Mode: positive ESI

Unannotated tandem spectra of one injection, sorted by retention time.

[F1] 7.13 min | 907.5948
strong (>30%): 907.597
weak (<5%): 85.101 89.058 133.086 175.104 177.111 309.278 310.284 460.262 537.342 625.341 697.359 886.621 889.622 903.521 903.622 904.552 904.646 905.528 905.622 906.027

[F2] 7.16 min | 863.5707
strong (>30%): 863.570
weak (<5%): 89.058 117.088 133.066 133.085 177.116 193.115 215.125 241.255 243.128 254.140 271.257 283.259 285.283 309.277 310.285 481.366 532.315 543.374 562.830 581.299 582.315 668.395 801.599 859.544 859.619 859.999 860.520 860.624 861.542

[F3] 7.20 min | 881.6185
strong (>30%): 881.618
weak (<5%): 117.097 125.099 177.115 189.110 283.260 309.281 369.308 403.317 551.367 613.338 819.543 820.549 823.568 873.078 877.500 877.544 877.657 878.002 878.052 878.544 878.675 878.716 879.467 879.592

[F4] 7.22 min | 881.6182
strong (>30%): 881.616
weak (<5%): 133.080 173.113 283.262 309.282 311.295 467.378 614.959 819.573 877.539 877.673 878.559 878.667 879.425 879.554 879.675

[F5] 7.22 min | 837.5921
strong (>30%): 837.590
weak (<5%): 133.088 159.122 161.115 184.072 189.114 199.132 201.113 229.146 283.263 309.281 310.285 311.290 616.360 720.520 778.518 833.524 833.642 834.030 834.529 834.641 835.528 835.568

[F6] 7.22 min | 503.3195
strong (>30%): 283.263 501.371 503.320
medium (5-30%): 85.101 97.103 133.091 191.140 233.164 239.230 284.269 307.264 357.244 391.229 500.315 501.807
weak (<5%): 83.048 96.051 131.069 154.085 166.088 181.082 183.212 199.126 243.175 297.194 329.307 341.300 346.167 351.166 373.208 413.298 485.337 495.841

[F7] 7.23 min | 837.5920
strong (>30%): 837.590
weak (<5%): 89.059 117.092 147.120 184.107 197.115 199.137 215.125 275.157 283.261 309.280 311.297 679.383 833.520 833.637 834.008 834.440 834.536 834.634 834.999 835.513 835.580 836.013

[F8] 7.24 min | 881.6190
strong (>30%): 881.616
weak (<5%): 89.062 139.113 177.114 189.148 209.155 283.173 283.267 297.280 309.280 467.379 481.341 623.505 734.755 877.560 877.672 878.044 878.499 878.559 879.525 879.592 879.680

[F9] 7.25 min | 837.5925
strong (>30%): 837.591
weak (<5%): 89.060 184.074 283.263 299.124 309.279 323.261 388.170 779.542 780.562 833.464 833.515 833.632 833.681 834.034 834.451 834.528 834.646 835.535 835.577

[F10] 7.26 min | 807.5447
strong (>30%): 807.544
weak (<5%): 133.085 177.110 184.075 283.265 284.266 285.266 551.304 552.309 803.516 803.583 804.512 804.600 805.463 805.530

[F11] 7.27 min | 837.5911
strong (>30%): 837.592
weak (<5%): 113.133 133.085 283.266 309.284 311.302 390.239 833.476 833.517 833.632 834.009 834.518 834.626 835.518

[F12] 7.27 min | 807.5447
strong (>30%): 807.545
weak (<5%): 184.073 283.263 284.264 551.302 803.508 803.592 804.513 804.600 805.008 805.536

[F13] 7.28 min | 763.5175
strong (>30%): 763.519
weak (<5%): 89.060 283.261 284.266 311.292 312.296 507.285 759.484 759.566 760.489 760.586 761.500

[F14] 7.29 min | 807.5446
strong (>30%): 807.545
weak (<5%): 184.075 283.260 284.265 551.310 803.538 803.592 804.521 805.012 805.514

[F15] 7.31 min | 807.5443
strong (>30%): 807.546
weak (<5%): 184.073 283.260 284.265 551.301 787.555 803.497 803.585 804.515 804.594 805.000 805.519

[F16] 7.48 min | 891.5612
strong (>30%): 311.294 891.559
medium (5-30%): 312.298 889.075 889.581
weak (<5%): 89.058 124.084 133.084 144.076 166.089 177.113 184.073 209.155 243.155 283.259 309.183 309.273 313.301 417.355 485.305 507.284 613.869 639.360 858.542 859.058 859.546 880.554 881.557 887.568 888.100 888.562

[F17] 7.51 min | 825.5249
strong (>30%): 311.295 825.517
medium (5-30%): 312.300 821.560 822.566 823.041 823.544
weak (<5%): 87.042 89.060 133.086 177.111 215.125 221.141 243.155 283.264 309.280 312.342 313.300 391.198 443.379 683.384 699.377 745.415 793.024 814.522 815.037 822.513 823.213 823.914 823.963

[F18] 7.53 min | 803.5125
strong (>30%): 311.296 803.506
medium (5-30%): 177.112 312.298 801.028 801.530
weak (<5%): 87.047 89.059 133.086 144.078 166.093 175.098 184.073 265.165 309.279 313.290 333.193 421.238 441.271 661.369 792.523 799.516 800.517 800.559 801.106

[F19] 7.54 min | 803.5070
strong (>30%): 311.296 803.506
medium (5-30%): 312.298 801.028 801.531
weak (<5%): 87.046 89.060 133.087 144.077 146.094 166.092 177.111 178.115 184.073 199.128 215.131 221.137 243.153 265.164 309.282 313.301 333.188 427.254 443.375 661.391 770.489 771.011 799.516 799.572 800.490

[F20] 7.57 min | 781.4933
strong (>30%): 311.297 781.493
medium (5-30%): 312.298 777.538 778.535 779.014 779.518
weak (<5%): 80.054 89.060 133.085 144.081 177.110 199.128 215.131 221.141 243.147 245.138 254.142 265.165 309.279 312.254 313.306 343.244 377.220 748.499 759.479 770.499 771.009 771.509 778.001 779.966

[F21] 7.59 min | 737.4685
strong (>30%): 737.467
medium (5-30%): 311.295 312.298 733.511 734.505 734.988 735.492
weak (<5%): 80.057 89.059 133.086 177.112 184.074 221.141 243.150 265.162 283.264 309.279 313.304 377.213 704.984 726.479 726.976 733.930 735.585

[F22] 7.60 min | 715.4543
strong (>30%): 715.453
medium (5-30%): 311.295 312.297 712.971 713.477
weak (<5%): 89.059 117.091 133.085 144.076 155.098 177.112 199.125 210.114 221.137 243.152 254.142 297.281 313.299 387.269 458.285 682.451 682.954 704.465 704.958 705.465 711.938 711.969 712.444 713.381

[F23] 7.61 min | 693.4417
strong (>30%): 311.295 693.440
medium (5-30%): 312.297 690.490 690.962 691.459
weak (<5%): 80.055 87.044 89.059 95.085 124.080 133.084 177.113 221.141 283.259 309.280 443.379 444.381 682.448 682.953 689.490 689.937 690.429

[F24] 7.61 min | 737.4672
strong (>30%): 737.468
medium (5-30%): 311.294 733.510 734.512 734.988 735.498
weak (<5%): 89.060 131.078 133.084 177.114 178.119 188.104 199.127 215.128 243.149 265.158 265.177 271.157 283.264 309.275 312.299 375.196 387.275 705.464 726.481 726.978 733.450 733.957

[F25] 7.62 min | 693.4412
strong (>30%): 693.440
medium (5-30%): 133.085 311.295 312.298 690.488 690.963 691.464
weak (<5%): 89.059 131.070 166.089 177.111 184.074 199.129 221.141 254.139 265.161 309.192 355.322 387.267 443.379 682.446 682.957 689.480

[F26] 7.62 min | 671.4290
strong (>30%): 671.427
medium (5-30%): 311.294 312.298 668.951 669.453
weak (<5%): 87.044 89.061 124.080 133.085 134.088 144.075 147.117 177.113 178.114 199.126 201.116 221.139 267.269 313.299 365.262 617.470 660.426 660.931 667.419 667.928 668.407 669.910

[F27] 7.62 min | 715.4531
strong (>30%): 715.453
medium (5-30%): 311.294 712.972 713.476
weak (<5%): 87.045 89.060 103.077 131.070 133.088 177.114 183.214 232.132 265.169 297.285 309.195 309.282 312.296 313.294 321.237 458.288 459.291 590.406 682.948 687.445 704.965 711.920 712.438

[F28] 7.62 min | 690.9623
strong (>30%): 311.294 690.963
medium (5-30%): 89.060 133.087 177.114 312.300 313.306 688.465
weak (<5%): 121.098 187.129 199.135 221.141 276.155 309.277 321.235 343.249 365.255 485.300 617.370 682.440 682.948 687.446 688.506 688.983

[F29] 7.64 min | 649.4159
strong (>30%): 649.414
medium (5-30%): 311.295 646.459 646.935 647.438
weak (<5%): 87.045 89.060 117.091 131.073 133.085 162.989 175.131 177.111 184.078 199.129 221.138 243.150 312.300 313.298 505.288 599.444 638.427 638.926 639.425 645.463 645.503 645.553 645.898 646.404 647.902

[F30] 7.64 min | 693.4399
strong (>30%): 693.440
medium (5-30%): 311.295 312.299 689.481 690.483 690.962 691.466
weak (<5%): 85.101 89.059 133.087 144.075 166.090 177.109 199.129 221.136 232.124 265.168 285.278 298.169 309.277 311.248 377.216 529.328 567.304 660.440 661.442 682.449 682.947 683.446 689.923

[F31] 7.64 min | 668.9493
strong (>30%): 311.295 668.949
medium (5-30%): 89.059 133.083 177.110 297.286 309.279 312.299 660.435 661.442 667.417
weak (<5%): 183.209 184.076 199.093 265.165 276.158 331.169 333.183 342.201 638.415 657.952 665.433 665.931

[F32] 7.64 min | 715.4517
strong (>30%): 715.451
medium (5-30%): 311.294 712.977 713.474
weak (<5%): 89.059 119.083 133.089 145.085 171.095 177.107 187.136 210.115 221.133 309.280 312.303 529.326 682.447 683.375 704.468 711.945 712.441

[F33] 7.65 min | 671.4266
strong (>30%): 671.427
medium (5-30%): 311.296 312.300 668.949 669.454
weak (<5%): 87.043 89.059 133.087 144.075 175.096 177.113 199.098 199.122 221.142 309.287 313.301 343.749 421.247 431.309 481.347 639.427 660.429 660.944 661.445 667.428 667.984 668.436 668.482

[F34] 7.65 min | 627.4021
strong (>30%): 311.295 627.401
medium (5-30%): 133.085 312.298 624.034 624.919 625.422
weak (<5%): 80.052 87.046 89.060 95.083 117.092 134.110 155.101 177.111 189.114 199.129 210.118 221.139 298.286 309.276 377.212 421.255 425.386 439.355 483.282 616.415 616.912 617.419 623.886 624.389 624.997 625.038 625.884

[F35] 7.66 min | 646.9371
strong (>30%): 311.294 312.297 646.936
medium (5-30%): 89.059 133.086 177.114 199.124 309.279 313.303 638.418 638.920 643.417 643.453 644.462
weak (<5%): 87.041 108.086 115.075 117.091 155.099 166.089 175.135 254.141 343.247 365.257 421.242 616.407 617.403 639.426 644.420 644.936

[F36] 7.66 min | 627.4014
strong (>30%): 627.401
medium (5-30%): 311.294 312.299 624.923 625.425
weak (<5%): 89.059 133.085 144.076 166.090 177.112 188.105 199.126 221.137 227.130 254.144 276.157 309.279 365.252 425.376 437.332 616.407 616.908 617.415 623.037 623.889 624.031 624.401 624.470 625.021

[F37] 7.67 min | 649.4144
strong (>30%): 649.413
medium (5-30%): 311.295 312.297 646.453 646.936 647.454
weak (<5%): 89.060 108.086 133.085 167.110 177.113 195.119 199.134 210.114 221.136 243.155 265.162 283.175 309.280 313.302 421.230 443.353 638.410 638.929 645.457 646.650

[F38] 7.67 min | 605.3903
strong (>30%): 605.388
medium (5-30%): 311.294 312.300 602.432 603.417
weak (<5%): 89.058 125.094 133.087 144.083 177.110 181.100 189.057 199.124 221.140 254.144 463.252 594.403 594.886 595.399 601.373 601.430 601.876 602.374 602.903 603.045 603.880

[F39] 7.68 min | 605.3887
strong (>30%): 605.388
medium (5-30%): 311.294 602.432 603.416
weak (<5%): 89.060 133.084 155.097 177.109 185.127 188.101 210.115 221.145 265.160 283.266 311.251 312.298 313.301 343.255 407.341 463.750 594.399 594.892 601.430 602.372 602.913 603.871

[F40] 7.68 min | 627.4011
strong (>30%): 627.401
medium (5-30%): 311.294 312.298 624.034 624.923 625.423
weak (<5%): 89.059 133.085 166.089 177.112 199.126 204.975 232.125 313.305 425.379 439.361 483.370 613.344 616.406 616.914 623.886 624.385 624.425 625.041
